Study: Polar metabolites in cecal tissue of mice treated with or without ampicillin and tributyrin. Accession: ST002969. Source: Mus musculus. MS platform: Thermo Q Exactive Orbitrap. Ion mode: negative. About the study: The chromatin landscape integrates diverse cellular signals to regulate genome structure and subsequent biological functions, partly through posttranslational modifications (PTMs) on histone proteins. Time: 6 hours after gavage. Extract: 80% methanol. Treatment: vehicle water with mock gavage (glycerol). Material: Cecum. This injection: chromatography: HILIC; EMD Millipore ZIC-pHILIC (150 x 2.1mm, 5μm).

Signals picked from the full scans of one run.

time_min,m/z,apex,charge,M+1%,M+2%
6.35,92.026,5.5e5,-,-,-
6.35,65.014,5.5e5,-,-,-
6.35,68.014,4.4e5,-,-,-
6.41,121.030,1.6e6,1,8,-
6.42,453.286,8.3e6,1,28,5
6.42,815.569,4.1e5,1,58,17
6.44,407.280,2.3e6,1,26,5
6.57,210.008,1.4e6,1,6,4
6.73,117.056,1.0e6,-,-,-
6.92,133.992,2.3e6,1,4,4
6.95,132.057,6.3e5,1,7,-
6.95,92.026,5.2e5,-,-,-
6.98,85.030,1.0e6,1,5,-
7.11,65.014,4.3e5,-,-,-
7.24,180.034,7.6e5,1,7,6
7.27,134.047,1.8e7,1,5,-
7.27,266.089,2.0e6,1,11,-
7.27,212.002,7.1e5,1,8,4
7.27,87.045,5.2e5,1,5,-
7.28,541.173,3.9e6,1,22,4
7.28,533.187,2.5e6,1,23,5
7.28,540.176,9.1e5,-,-,-
7.30,312.095,1.1e7,1,12,2
7.37,690.329,4.2e5,1,37,-
7.39,194.049,8.2e5,1,7,4
7.43,137.036,1.3e6,1,6,-
7.65,238.075,5.9e5,1,10,4
7.65,208.029,4.0e5,-,-,-
7.68,220.101,1.1e6,1,10,4
7.71,109.041,7.1e5,-,-,-
7.71,132.057,5.5e5,1,8,-
7.88,110.976,1.2e6,-,-,-
7.88,88.041,6.7e5,-,-,-
7.91,73.030,1.3e6,1,4,-
7.91,103.040,4.6e5,-,-,-
8.04,82.954,1.2e6,-,-,-
8.07,243.062,8.1e6,1,10,1
8.07,111.020,8.0e6,1,4,-
8.07,289.068,1.7e6,1,11,2
8.07,495.118,1.5e6,1,20,4
8.07,487.133,9.6e5,1,20,6
8.13,145.052,4.2e5,-,-,-
8.23,87.009,4.0e5,-,-,-
8.36,135.031,1.1e7,1,5,-
8.36,115.004,7.0e5,-,-,-
8.42,194.049,1.5e6,1,8,5
8.42,109.041,5.9e5,-,-,-
8.45,239.077,4.0e5,1,11,-
8.61,109.041,5.3e5,-,-,-
9.00,166.054,4.9e5,-,-,-
9.03,191.020,1.6e6,-,-,-
9.06,129.019,1.9e6,-,-,-
9.12,134.047,4.1e5,-,-,-
9.15,164.072,2.1e6,1,10,-
9.15,174.099,9.6e5,-,-,-
9.19,128.010,5.7e5,-,-,-
9.31,218.103,1.3e6,1,11,-
9.34,166.018,3.8e6,1,4,4
9.44,130.087,3.1e6,-,-,-
9.44,137.105,6.9e5,-,-,-
9.50,106.041,3.4e6,-,-,-
9.50,107.036,8.9e5,-,-,-
9.63,103.040,5.1e6,1,4,-
9.63,59.014,6.1e5,-,-,-
9.66,267.073,1.2e7,1,10,1
9.66,135.031,1.2e6,1,6,-
9.67,535.155,1.1e6,1,23,5
9.82,61.988,2.9e7,1,0,-
9.88,254.015,9.6e5,-,-,-
9.88,137.105,6.3e5,-,-,-
9.92,487.237,1.8e6,1,27,3
9.95,146.966,5.0e5,-,-,-
10.11,178.018,6.3e5,1,7,5
10.11,462.192,1.5e6,1,21,3
10.24,89.025,8.0e7,1,3,1
10.24,187.042,1.6e6,-,-,-
10.30,166.054,4.1e5,-,-,-
10.33,242.078,7.8e5,1,10,-
10.46,106.041,2.3e6,1,5,-
10.46,107.036,5.0e5,-,-,-
10.49,83.025,4.6e5,-,-,-
10.52,199.038,9.6e6,1,5,1
10.55,148.044,1.2e6,-,-,-
10.55,203.083,5.8e5,1,12,-
10.55,154.058,5.0e5,-,-,-
10.71,151.026,9.2e6,1,6,-
11.07,151.061,4.5e5,-,-,-
11.10,152.002,1.9e6,1,4,5
11.10,116.072,1.5e6,1,5,-
11.13,194.103,1.9e6,1,7,1
11.13,114.056,1.3e6,1,5,-
11.20,128.010,5.1e6,1,4,-
11.33,282.084,7.4e5,1,11,-
11.55,128.035,1.0e7,1,6,1
11.59,206.103,6.8e5,1,7,-
11.59,155.010,5.6e5,1,6,-
11.59,146.082,4.3e5,1,8,-
11.75,134.047,4.5e5,-,-,-
11.78,158.979,1.4e6,1,2,14
11.78,146.046,8.6e5,1,5,-
